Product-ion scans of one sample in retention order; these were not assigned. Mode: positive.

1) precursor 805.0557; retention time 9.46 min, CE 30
mass <- c(184.0731, 86.0963, 124.9999, 146.9816)
h <- c(100, 4, 2, 1)

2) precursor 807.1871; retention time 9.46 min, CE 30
mass <- c(184.0732, 185.0764, 86.0962, 124.9995)
h <- c(100, 5, 3, 2)

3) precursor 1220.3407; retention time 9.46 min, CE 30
mass <- c(184.0730, 645.4852, 646.4887, 524.3126, 146.9820, 828.5629, 829.5480, 504.3452, 185.0769, 769.4734, 806.5663, 770.4791, 647.4926, 1051.9565, 736.0921, 167.0235)
h <- c(100, 22, 16, 12, 11, 9, 8, 8, 8, 7, 6, 5, 5, 4, 4, 4)

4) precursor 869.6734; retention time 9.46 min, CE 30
mass <- c(512.2975, 167.0762, 202.0455, 261.9532, 235.9423, 157.1132)
h <- c(100, 84, 83, 78, 78, 72)

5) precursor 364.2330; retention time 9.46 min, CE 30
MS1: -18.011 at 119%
mass <- c(58.0253, 66.4789, 68.1165, 296.5816, 51.9671)
h <- c(100, 86, 83, 82, 76)

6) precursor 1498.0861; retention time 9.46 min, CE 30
mass <- c(184.0736, 242.5849, 576.3702, 230.3154, 375.1893)
h <- c(100, 11, 10, 10, 10)

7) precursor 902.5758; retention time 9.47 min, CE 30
mass <- c(870.1044)
h <- c(100)

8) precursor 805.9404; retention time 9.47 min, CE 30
mass <- c(184.0733, 86.0962, 124.9995)
h <- c(100, 3, 2)

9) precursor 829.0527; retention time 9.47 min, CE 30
mass <- c(645.4850, 146.9816, 646.4887, 769.4763, 770.4802, 623.5026, 339.2894, 487.2206, 624.5047, 95.0852, 184.0735, 467.2529, 121.1017, 91.0538, 135.1169, 119.0853, 340.2923, 125.0003)
h <- c(100, 71, 44, 27, 14, 8, 8, 4, 4, 4, 3, 2, 2, 2, 2, 2, 2, 1)

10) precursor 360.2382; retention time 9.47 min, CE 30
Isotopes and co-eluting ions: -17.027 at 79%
mass <- c(310.8710, 174.8470, 127.8968, 162.9420)
h <- c(100, 93, 83, 81)

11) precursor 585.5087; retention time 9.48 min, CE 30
mass <- c(95.0856, 83.0856, 207.1304)
h <- c(100, 94, 82)

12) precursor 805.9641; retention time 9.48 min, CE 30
mass <- c(184.0732, 86.0962, 124.9996)
h <- c(100, 3, 1)

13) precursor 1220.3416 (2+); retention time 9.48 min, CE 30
mass <- c(184.0731, 524.3141, 646.4948, 828.5519, 645.4893, 829.5665, 769.4727, 807.5759, 2155.3823, 647.4937, 1759.0803, 770.4774, 371.8217, 771.4897, 725.8486, 629.2938, 174.3627)
h <- c(100, 17, 17, 15, 15, 12, 10, 9, 8, 8, 8, 8, 7, 7, 6, 6, 6)

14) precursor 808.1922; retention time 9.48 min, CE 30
mass <- c(184.0732, 185.0765, 86.0962, 124.9995, 186.0777)
h <- c(100, 15, 3, 2, 2)

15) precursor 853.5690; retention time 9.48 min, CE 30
mass <- c(706.4644, 146.9843, 361.1271, 530.6669, 112.1513, 117.0221)
h <- c(100, 99, 99, 91, 81, 78)

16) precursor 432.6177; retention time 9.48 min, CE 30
mass <- c(56.7007, 69.1775)
h <- c(100, 81)

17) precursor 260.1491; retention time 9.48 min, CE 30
mass <- c(141.6159, 79.3659, 91.7125, 236.0471, 101.7814)
h <- c(100, 89, 88, 77, 77)

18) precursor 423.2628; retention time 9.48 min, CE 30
mass <- c(341.1786, 76.0680, 94.8989)
h <- c(100, 42, 42)

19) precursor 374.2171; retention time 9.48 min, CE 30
mass <- c(133.1407, 82.7114, 110.7431, 110.7331, 162.2158, 117.9580, 111.9039)
h <- c(100, 89, 87, 85, 85, 81, 74)

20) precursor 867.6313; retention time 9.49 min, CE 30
mass <- c(184.0730, 298.1049, 91.9663, 116.9069)
h <- c(100, 51, 50, 48)

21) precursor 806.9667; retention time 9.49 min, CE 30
mass <- c(184.0732, 86.0962, 185.0764, 124.9994)
h <- c(100, 3, 3, 2)

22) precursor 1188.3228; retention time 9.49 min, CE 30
mass <- c(184.0738, 133.0231, 138.9747, 261.9110)
h <- c(100, 91, 90, 83)

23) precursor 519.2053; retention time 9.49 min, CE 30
mass <- c(104.7469, 95.1772, 114.1314, 186.4479, 278.2215, 73.1918)
h <- c(100, 84, 77, 75, 75, 72)

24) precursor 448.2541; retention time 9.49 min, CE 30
mass <- c(90.2064, 262.3241, 183.7375, 56.1286, 62.8819, 368.1051, 343.2728)
h <- c(100, 93, 92, 90, 90, 88, 86)

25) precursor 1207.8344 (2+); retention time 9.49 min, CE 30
mass <- c(184.0739, 245.9230)
h <- c(100, 30)

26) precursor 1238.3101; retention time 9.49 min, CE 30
mass <- c(184.0730, 524.3151, 504.3479, 578.7715, 155.9482, 305.9316, 273.2471)
h <- c(100, 78, 29, 19, 18, 18, 16)

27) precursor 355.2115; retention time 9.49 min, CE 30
mass <- c(81.7271, 259.8691, 209.5217, 72.2037, 272.8577, 116.1639, 56.2195, 129.7855)
h <- c(100, 92, 91, 91, 90, 85, 83, 83)

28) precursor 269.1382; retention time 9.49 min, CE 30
mass <- c(74.6968, 52.9660, 72.0788, 156.3426, 172.4469, 130.1039, 81.4992)
h <- c(100, 98, 94, 91, 90, 89, 89)

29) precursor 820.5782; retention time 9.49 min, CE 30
mass <- c(184.0732, 185.0766, 510.9102, 275.9897)
h <- c(100, 14, 11, 9)

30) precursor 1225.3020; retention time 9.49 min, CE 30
mass <- c(555.7868, 188.5872)
h <- c(100, 79)

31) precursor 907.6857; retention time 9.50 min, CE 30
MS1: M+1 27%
mass <- c(184.0738, 248.0435, 248.3149)
h <- c(100, 27, 27)

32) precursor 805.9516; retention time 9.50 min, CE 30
mass <- c(184.0733, 86.0963, 124.9995)
h <- c(100, 3, 1)

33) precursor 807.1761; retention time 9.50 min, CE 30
mass <- c(184.0732, 185.0764, 86.0963, 124.9995)
h <- c(100, 4, 3, 2)

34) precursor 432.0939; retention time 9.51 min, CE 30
mass <- c(129.9565, 61.3456, 109.4414, 99.5617)
h <- c(100, 99, 94, 92)

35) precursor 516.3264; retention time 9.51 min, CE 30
mass <- c(325.8787, 507.3990, 329.0829, 54.9282, 172.0527)
h <- c(100, 78, 78, 66, 64)

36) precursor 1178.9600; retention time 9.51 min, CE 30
mass <- c(684.2866, 451.0528, 131.3288)
h <- c(100, 90, 80)

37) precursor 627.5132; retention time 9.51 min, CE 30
mass <- c(460.9115, 356.0205, 310.8203, 121.0592, 67.9818, 121.9959, 135.0504)
h <- c(100, 96, 90, 89, 87, 81, 79)

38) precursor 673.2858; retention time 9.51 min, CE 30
mass <- c(623.3021, 101.8604, 140.9051, 397.1506)
h <- c(100, 94, 90, 79)

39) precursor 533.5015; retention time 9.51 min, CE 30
mass <- c(145.0911, 428.4609, 445.7512, 114.9900, 187.9562, 293.8348)
h <- c(100, 99, 93, 93, 88, 87)

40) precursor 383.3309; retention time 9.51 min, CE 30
mass <- c(383.3309, 207.9735, 76.9986, 130.8898, 86.9836)
h <- c(100, 44, 43, 41, 39)

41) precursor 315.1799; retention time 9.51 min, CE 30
mass <- c(150.4288, 51.5053, 134.5435, 77.1000)
h <- c(100, 90, 86, 85)

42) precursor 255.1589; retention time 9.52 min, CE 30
mass <- c(94.9444, 119.8345, 105.1067, 50.0524, 87.1204)
h <- c(100, 92, 89, 89, 83)

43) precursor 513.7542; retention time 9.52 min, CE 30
mass <- c(450.9455, 81.8981, 479.2714, 245.0828)
h <- c(100, 98, 97, 84)

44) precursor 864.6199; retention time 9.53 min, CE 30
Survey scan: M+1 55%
mass <- c(184.0731, 806.5791, 640.7377, 132.8599)
h <- c(100, 5, 2, 2)

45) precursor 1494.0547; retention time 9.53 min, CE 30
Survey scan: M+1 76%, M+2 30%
mass <- c(184.0731, 806.5715, 607.1541, 1483.7577)
h <- c(100, 8, 2, 2)

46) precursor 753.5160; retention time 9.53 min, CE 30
mass <- c(184.0725, 612.4937, 440.9937, 100.7403, 204.5544, 368.4862)
h <- c(100, 47, 44, 41, 41, 38)

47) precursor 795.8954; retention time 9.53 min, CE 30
mass <- c(184.0731, 185.0765, 86.0961, 124.9994)
h <- c(100, 14, 4, 2)

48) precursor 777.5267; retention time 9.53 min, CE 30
mass <- c(636.5046, 84.9833, 545.5732, 173.8911)
h <- c(100, 52, 44, 41)

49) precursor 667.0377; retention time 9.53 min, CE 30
mass <- c(134.7242, 170.2367, 565.9887, 88.8336)
h <- c(100, 98, 74, 74)

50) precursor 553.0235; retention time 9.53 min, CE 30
mass <- c(146.7883, 297.6685, 211.7481, 385.4547, 74.6512, 81.6832)
h <- c(100, 85, 82, 82, 79, 77)

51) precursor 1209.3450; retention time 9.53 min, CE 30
mass <- c(184.0733, 179.9377)
h <- c(100, 56)

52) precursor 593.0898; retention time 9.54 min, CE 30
mass <- c(448.6636, 95.1500, 357.8577, 76.3553, 72.6277, 79.5724, 83.2491)
h <- c(100, 100, 99, 91, 90, 89, 85)

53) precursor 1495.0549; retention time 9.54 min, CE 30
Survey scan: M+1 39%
mass <- c(184.0731, 185.0759, 806.5727, 807.5713, 828.7680)
h <- c(100, 9, 6, 4, 1)

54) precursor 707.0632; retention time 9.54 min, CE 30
mass <- c(184.0731, 185.0763, 255.0118, 86.0965)
h <- c(100, 7, 4, 3)

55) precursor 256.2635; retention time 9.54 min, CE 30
mass <- c(256.2625, 111.0802)
h <- c(100, 22)

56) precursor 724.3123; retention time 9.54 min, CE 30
mass <- c(184.0728, 208.6418, 271.4793, 319.4619, 130.5159, 89.3438, 255.8080, 336.3180)
h <- c(100, 78, 72, 71, 69, 69, 64, 62)

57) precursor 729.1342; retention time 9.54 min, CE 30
mass <- c(179.7211, 214.3009, 583.6680, 111.1428, 92.2213, 137.9367)
h <- c(100, 94, 93, 92, 87, 85)

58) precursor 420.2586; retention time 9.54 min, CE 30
mass <- c(68.2034, 128.9497, 112.7195, 59.6467)
h <- c(100, 97, 81, 80)

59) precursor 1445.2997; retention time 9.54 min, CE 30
mass <- c(184.0736, 288.4556, 281.3726)
h <- c(100, 26, 25)

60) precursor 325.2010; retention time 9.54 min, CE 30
mass <- c(50.3732, 60.0234, 74.3010, 98.5746, 59.5158, 221.6343)
h <- c(100, 89, 86, 85, 80, 80)

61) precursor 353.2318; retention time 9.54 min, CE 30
mass <- c(135.4193, 113.4358, 218.2628, 54.2451, 290.4901, 60.4391)
h <- c(100, 95, 94, 85, 82, 81)

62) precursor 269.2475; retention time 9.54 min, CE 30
mass <- c(52.0528, 197.0830, 220.8830, 177.0018, 140.8529, 169.8894, 126.8434, 215.0952, 200.0458, 62.0639, 116.9697, 177.8474, 197.9763, 167.0823, 165.8329, 199.1625, 72.9774, 150.9525)
h <- c(100, 96, 96, 93, 87, 87, 86, 83, 82, 82, 81, 81, 81, 79, 77, 76, 76, 74)

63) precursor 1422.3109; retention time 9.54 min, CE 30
mass <- c(736.2015, 166.3361)
h <- c(100, 92)

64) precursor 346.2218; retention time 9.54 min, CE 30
mass <- c(144.4769, 56.7108, 78.8442, 178.5898, 162.8592)
h <- c(100, 88, 87, 80, 75)

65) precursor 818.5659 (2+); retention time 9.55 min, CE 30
mass <- c(184.0731, 645.4886, 646.4833, 524.3146, 829.5480, 185.0763, 828.5373, 525.3155, 770.4788, 647.4961, 818.5737, 807.5739, 1188.3173, 738.5682, 1114.8204, 602.5258, 867.6492, 224.2269)
h <- c(100, 8, 7, 6, 4, 4, 4, 3, 3, 3, 3, 2, 2, 2, 2, 2, 2, 2)

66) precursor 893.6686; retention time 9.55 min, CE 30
mass <- c(184.0738, 482.6134, 195.3610, 582.4401)
h <- c(100, 24, 22, 21)

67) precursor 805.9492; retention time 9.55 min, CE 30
mass <- c(184.0733, 185.0764, 86.0962, 124.9995)
h <- c(100, 3, 3, 2)

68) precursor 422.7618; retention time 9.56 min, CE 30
mass <- c(341.1802, 143.4621, 59.6986, 176.0468, 69.1270, 106.2932)
h <- c(100, 67, 61, 60, 58, 58)

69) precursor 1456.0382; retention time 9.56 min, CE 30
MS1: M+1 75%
mass <- c(184.0731, 806.5706, 481.1786, 675.0826, 343.1045, 221.7976)
h <- c(100, 10, 4, 4, 4, 3)

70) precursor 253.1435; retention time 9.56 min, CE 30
mass <- c(65.2266, 250.3476, 129.3164)
h <- c(100, 74, 70)

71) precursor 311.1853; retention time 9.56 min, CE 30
mass <- c(252.5072, 108.8176, 91.4405, 298.1082, 204.7165, 165.2530, 306.0730)
h <- c(100, 100, 96, 94, 92, 87, 86)

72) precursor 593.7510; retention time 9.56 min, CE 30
mass <- c(78.2016, 417.6554, 355.8515, 108.7344, 64.9760)
h <- c(100, 97, 96, 94, 89)

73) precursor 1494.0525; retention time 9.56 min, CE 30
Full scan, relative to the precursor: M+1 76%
mass <- c(184.0730, 185.0768, 807.5774, 808.5846, 806.5700, 472.7951, 241.9085, 186.0762)
h <- c(100, 12, 5, 3, 2, 2, 2, 2)

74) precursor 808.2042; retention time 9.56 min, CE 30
mass <- c(184.0732, 185.0765, 86.0963, 186.0779, 124.9995)
h <- c(100, 16, 3, 2, 2)

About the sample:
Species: Caenorhabditis elegans
Acquired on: Thermo Orbitrap ID-X Tribrid
This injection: medium: NGM plates with OP50, 51 mM NaCl; genotype: wild type; material: whole worms (day 1 adults); method: positive mode lipidomics, C18; time: day 1 adult; chromatography: Reversed phase; Thermo Accucore Vanquish C18+ UHPLC (100 x 2.1mm, 1.5um)
Data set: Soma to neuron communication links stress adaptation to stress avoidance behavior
